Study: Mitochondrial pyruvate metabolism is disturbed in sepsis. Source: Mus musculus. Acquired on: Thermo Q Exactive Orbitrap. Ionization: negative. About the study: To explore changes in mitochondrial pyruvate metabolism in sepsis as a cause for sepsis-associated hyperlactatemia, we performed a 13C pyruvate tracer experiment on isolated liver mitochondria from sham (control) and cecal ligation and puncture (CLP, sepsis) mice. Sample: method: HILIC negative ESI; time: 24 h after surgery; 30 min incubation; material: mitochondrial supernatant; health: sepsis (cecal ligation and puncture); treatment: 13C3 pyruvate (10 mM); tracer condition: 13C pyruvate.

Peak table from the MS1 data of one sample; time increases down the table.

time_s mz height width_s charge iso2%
530 130.868 7.8e5 7 - -
530 129.869 7.3e5 6 - -
530 257.818 7.2e5 5 - -
530 255.821 6.9e5 5 - -
530 191.879 5.5e5 7 - -
530 124.894 5.3e5 8 - -
530 131.866 4.3e5 6 - -
530 164.838 3.8e5 5 - -
530 196.111 3.8e5 6 - -
530 166.835 3.8e5 5 - -
530 155.866 3.2e5 5 - -
530 134.895 2.2e6 5 - -
530 232.087 1.4e6 6 - -
530 186.887 1.2e6 6 - -
530 72.943 1.2e6 6 - -
530 272.154 1.0e6 6 - -
530 164.839 9.7e5 5 - -
530 214.924 8.7e5 8 - -
530 94.925 7.3e5 6 - -
530 310.105 6.7e5 10 - -
530 188.884 6.5e5 5 - -
530 136.892 6.4e5 5 - -
530 322.169 6.1e5 6 - -
530 274.151 5.8e5 6 - -
530 132.954 5.3e5 8 - -
530 300.138 4.5e5 9 - -
530 216.092 3.3e5 5 - -
530 197.022 3.0e5 17 - -
531 293.931 2.0e6 32 - -
531 298.141 1.4e6 9 - -
531 212.926 1.3e6 8 - -
531 167.834 9.9e5 6 - -
531 153.869 4.7e5 5 - -
531 188.882 3.3e5 6 - -
532 213.926 2.9e6 14 - -
532 321.230 9.9e5 10 1 35
532 292.094 5.4e5 11 - -
532 324.166 3.6e5 6 - -
532 160.861 3.1e5 6 - -
532 211.934 3.0e5 6 - -
532 210.090 1.1e6 12 - -
532 292.933 5.5e5 9 - -
532 294.110 3.9e5 10 - -
532 224.069 3.6e5 9 - -
533 116.972 2.7e6 10 - -
533 118.969 9.2e5 9 - -
533 215.032 4.1e5 9 - -
533 330.131 3.9e5 9 - -
533 194.095 1.7e6 12 - -
533 130.957 1.4e6 8 - -
533 160.999 6.8e5 10 - -
533 195.934 4.1e5 30 - -
533 119.947 3.1e5 9 - -
534 196.092 5.2e5 14 - -
534 212.087 3.3e5 18 - -
535 278.188 3.2e5 9 - -
535 72.993 1.4e6 89 - -
536 346.294 6.8e5 73 - -
537 399.978 8.2e5 35 - -
537 213.908 4.9e5 29 - -
537 233.994 4.7e5 47 - -
538 338.141 7.8e5 69 - -
538 335.077 4.0e5 19 - -
540 204.965 6.8e5 16 - -
540 205.963 6.4e5 15 - -
540 122.907 3.8e5 28 - -
540 132.030 3.5e5 110 - -
540 139.080 3.6e6 12 - -
540 171.027 2.0e6 21 - -
540 153.056 1.4e6 71 - -
540 92.034 7.3e5 18 - -
540 156.998 5.0e5 71 - -
540 240.121 3.2e5 48 - -
541 138.074 3.8e5 10 - -
543 128.035 2.5e6 77 - -
544 78.959 9.5e5 74 - -
546 199.022 5.7e5 65 - -
546 201.038 4.7e5 65 - -
546 215.053 3.5e5 21 - -
546 90.028 3.9e5 20 - -
548 199.028 4.6e5 69 - -
548 229.069 3.8e5 31 - -
549 302.232 1.9e6 73 - -
551 146.046 1.7e6 115 - -
551 178.973 9.2e5 64 - -
551 242.872 3.9e5 65 - -
551 164.072 3.9e5 80 - -
554 300.126 3.2e6 67 - -
554 256.118 5.8e5 70 - -
554 100.040 5.1e5 76 - -
554 263.968 4.8e5 68 - -
554 188.129 4.1e5 148 - -
554 185.043 5.6e6 69 - -
554 203.023 5.4e5 70 - -
555 274.129 8.5e5 67 - -
555 264.108 3.0e5 16 - -
556 401.129 1.1e6 69 - -
556 173.104 3.5e5 75 - -
557 345.274 7.6e5 66 - -
557 146.966 3.1e5 20 - -
